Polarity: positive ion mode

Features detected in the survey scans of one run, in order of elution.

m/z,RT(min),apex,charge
112.519,11.67,1.6e1,-
101.071,11.67,1.4e1,-
153.981,11.67,9.1e0,-
102.130,11.67,8.1e0,-
114.972,11.67,6.1e0,-
117.960,11.68,6.3e0,-
337.282,11.69,3.6e1,-
637.208,11.69,1.0e1,-
452.253,11.69,2.6e1,-
635.200,11.69,2.0e1,-
153.956,11.69,5.7e0,-
114.017,11.71,9.1e0,-
102.033,11.71,6.1e0,-
271.074,11.72,1.0e1,-
112.966,11.73,1.4e1,-
100.011,11.73,1.1e1,-
124.951,11.73,5.6e0,-
633.198,11.74,1.9e1,-
110.019,11.75,3.7e1,-
507.276,11.75,2.6e1,-
113.014,11.75,2.1e1,-
112.516,11.75,1.4e1,-
632.209,11.75,6.1e0,-
149.959,11.76,8.8e0,-
128.954,11.77,3.2e1,-
110.520,11.77,6.1e0,-
154.997,11.79,1.2e1,-
130.013,11.79,5.1e0,-
117.962,11.80,1.4e1,-
243.889,11.81,1.9e1,-
102.095,11.81,6.1e0,-
100.511,11.82,3.3e1,-
616.464,11.82,1.9e1,-
101.074,11.82,1.1e1,-
454.286,11.83,1.6e1,-
124.962,11.83,6.1e0,-
143.963,11.84,3.4e1,-
504.281,11.84,8.1e0,-
471.157,11.84,8.1e0,-
478.305,11.84,8.1e0,-
